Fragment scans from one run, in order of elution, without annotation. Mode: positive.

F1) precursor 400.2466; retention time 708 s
|| mass || I(rel) ||
|| 88.1125 || 100 ||
|| 102.1371 || 3 ||
|| 128.9545 || 8 ||
|| 256.9735 || 16 ||
|| 257.9673 || 12 ||
|| 311.9933 || 9 ||
|| 339.9334 || 9 ||
|| 339.9599 || 27 ||
|| 339.9712 || 14 ||
|| 383.2729 || 24 ||
|| 400.2504 || 87 ||

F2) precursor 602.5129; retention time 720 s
|| mass || I(rel) ||
|| 88.1143 || 35 ||
|| 212.1180 || 13 ||
|| 602.5218 || 100 ||

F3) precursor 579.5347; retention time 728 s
|| mass || I(rel) ||
|| 579.2551 || 3 ||
|| 579.3060 || 11 ||
|| 579.3569 || 22 ||
|| 579.4233 || 1 ||
|| 579.5349 || 100 ||

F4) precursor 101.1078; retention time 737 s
|| mass || I(rel) ||
|| 56.0612 || 9 ||
|| 59.0634 || 12 ||
|| 59.0705 || 3 ||
|| 84.0893 || 25 ||
|| 101.1098 || 100 ||

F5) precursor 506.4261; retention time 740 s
|| mass || I(rel) ||
|| 88.1137 || 21 ||
|| 102.1316 || 7 ||
|| 116.1436 || 63 ||
|| 506.4240 || 100 ||

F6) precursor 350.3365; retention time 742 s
|| mass || I(rel) ||
|| 88.1125 || 5 ||
|| 98.9816 || 2 ||
|| 287.8963 || 3 ||
|| 297.9216 || 17 ||
|| 315.9210 || 5 ||
|| 350.3389 || 100 ||

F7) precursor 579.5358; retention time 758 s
|| mass || I(rel) ||
|| 579.3229 || 14 ||
|| 579.3698 || 12 ||
|| 579.3886 || 3 ||
|| 579.4214 || 12 ||
|| 579.5339 || 100 ||

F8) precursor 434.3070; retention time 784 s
|| mass || I(rel) ||
|| 88.1148 || 22 ||
|| 356.9368 || 100 ||
|| 373.9705 || 31 ||
|| 374.0005 || 4 ||
|| 434.3087 || 53 ||

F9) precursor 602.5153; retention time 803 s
|| mass || I(rel) ||
|| 88.1134 || 100 ||
|| 212.1171 || 22 ||
|| 525.2163 || 11 ||
|| 602.5216 || 73 ||

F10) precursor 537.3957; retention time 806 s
|| mass || I(rel) ||
|| 281.0450 || 2 ||
|| 281.0550 || 1 ||
|| 282.0500 || 5 ||
|| 537.3941 || 100 ||

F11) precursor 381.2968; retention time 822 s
|| mass || I(rel) ||
|| 102.1293 || 5 ||
|| 260.9648 || 64 ||
|| 320.9445 || 23 ||
|| 320.9521 || 21 ||
|| 381.2973 || 100 ||

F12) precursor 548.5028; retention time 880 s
|| mass || I(rel) ||
|| 102.1300 || 6 ||
|| 107.0496 || 6 ||
|| 149.0570 || 5 ||
|| 149.0618 || 9 ||
|| 167.0656 || 2 ||
|| 317.1063 || 10 ||
|| 419.3583 || 58 ||
|| 475.4131 || 74 ||
|| 489.2457 || 8 ||
|| 489.2691 || 25 ||
|| 548.5040 || 100 ||

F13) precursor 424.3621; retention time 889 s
|| mass || I(rel) ||
|| 239.1466 || 63 ||
|| 339.1575 || 38 ||
|| 366.1102 || 5 ||
|| 407.3347 || 8 ||
|| 424.3683 || 100 ||

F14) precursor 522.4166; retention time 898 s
|| mass || I(rel) ||
|| 132.1375 || 100 ||
|| 145.0469 || 4 ||
|| 163.0643 || 12 ||
|| 522.4207 || 15 ||

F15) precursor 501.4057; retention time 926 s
|| mass || I(rel) ||
|| 88.1126 || 4 ||
|| 501.4097 || 100 ||

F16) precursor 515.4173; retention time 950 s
|| mass || I(rel) ||
|| 88.1151 || 3 ||
|| 102.1297 || 2 ||
|| 283.1027 || 7 ||
|| 329.2219 || 10 ||
|| 437.2123 || 2 ||
|| 455.1486 || 5 ||
|| 455.2164 || 7 ||
|| 455.2324 || 9 ||
|| 515.4163 || 100 ||

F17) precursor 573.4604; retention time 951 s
|| mass || I(rel) ||
|| 59.0606 || 2 ||
|| 453.1823 || 17 ||
|| 513.1762 || 18 ||
|| 513.2226 || 5 ||
|| 573.4583 || 100 ||

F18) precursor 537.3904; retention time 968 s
|| mass || I(rel) ||
|| 282.0486 || 2 ||
|| 416.0282 || 2 ||
|| 537.3943 || 100 ||

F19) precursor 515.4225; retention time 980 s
|| mass || I(rel) ||
|| 88.1197 || 6 ||
|| 125.1067 || 1 ||
|| 143.0152 || 16 ||
|| 263.0546 || 4 ||
|| 329.2166 || 9 ||
|| 345.0574 || 10 ||
|| 357.1465 || 10 ||
|| 436.8775 || 19 ||
|| 437.2173 || 9 ||
|| 455.2134 || 11 ||
|| 455.2285 || 8 ||
|| 515.4210 || 100 ||

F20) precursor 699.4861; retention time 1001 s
|| mass || I(rel) ||
|| 579.5325 || 12 ||
|| 601.4984 || 5 ||
|| 601.5194 || 10 ||
|| 699.4931 || 100 ||

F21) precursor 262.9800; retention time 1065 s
|| mass || I(rel) ||
|| 83.0025 || 5 ||
|| 101.0098 || 7 ||
|| 104.9930 || 20 ||
|| 132.1387 || 8 ||
|| 143.0215 || 3 ||
|| 143.0540 || 32 ||
|| 203.0765 || 17 ||
|| 203.1127 || 51 ||
|| 262.9819 || 100 ||

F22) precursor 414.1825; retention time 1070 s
|| mass || I(rel) ||
|| 88.1137 || 100 ||
|| 102.1275 || 10 ||
|| 414.1800 || 34 ||

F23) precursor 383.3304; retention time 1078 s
|| mass || I(rel) ||
|| 130.9330 || 35 ||
|| 172.9805 || 21 ||
|| 216.9688 || 12 ||
|| 218.9122 || 10 ||
|| 218.9475 || 17 ||
|| 219.0177 || 11 ||
|| 242.9917 || 11 ||
|| 256.9635 || 11 ||
|| 262.9299 || 16 ||
|| 263.0364 || 12 ||
|| 278.9654 || 13 ||
|| 322.9926 || 63 ||
|| 339.0078 || 23 ||
|| 383.3312 || 100 ||

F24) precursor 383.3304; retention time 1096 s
|| mass || I(rel) ||
|| 112.9228 || 8 ||
|| 130.9329 || 15 ||
|| 172.9810 || 14 ||
|| 180.9809 || 9 ||
|| 202.9707 || 7 ||
|| 218.9457 || 21 ||
|| 256.9656 || 15 ||
|| 262.9011 || 4 ||
|| 262.9577 || 6 ||
|| 278.9742 || 7 ||
|| 280.9574 || 8 ||
|| 322.9909 || 100 ||
|| 339.0072 || 18 ||
|| 383.3309 || 62 ||

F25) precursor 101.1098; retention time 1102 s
|| mass || I(rel) ||
|| 55.0580 || 3 ||
|| 56.0602 || 19 ||
|| 59.0646 || 33 ||
|| 83.0010 || 9 ||
|| 84.0924 || 29 ||
|| 101.1099 || 100 ||

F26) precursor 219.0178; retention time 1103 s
|| mass || I(rel) ||
|| 54.9920 || 17 ||
|| 98.9763 || 95 ||
|| 157.0592 || 4 ||
|| 158.9949 || 36 ||
|| 159.0327 || 100 ||

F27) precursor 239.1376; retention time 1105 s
|| mass || I(rel) ||
|| 152.9206 || 29 ||
|| 155.0433 || 5 ||
|| 163.0770 || 30 ||
|| 180.9757 || 21 ||
|| 194.9265 || 22 ||
|| 197.0902 || 11 ||
|| 239.1381 || 100 ||

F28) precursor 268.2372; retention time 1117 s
|| mass || I(rel) ||
|| 84.0815 || 3 ||
|| 126.0982 || 30 ||
|| 143.1512 || 37 ||
|| 149.0220 || 12 ||
|| 152.1047 || 13 ||
|| 167.1547 || 22 ||
|| 185.1596 || 9 ||
|| 209.1657 || 66 ||
|| 226.0877 || 31 ||
|| 251.1947 || 5 ||
|| 268.2380 || 100 ||

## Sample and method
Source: Rattus norvegicus
Run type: standard
Method: positive mode
Material: lipid standards
Title: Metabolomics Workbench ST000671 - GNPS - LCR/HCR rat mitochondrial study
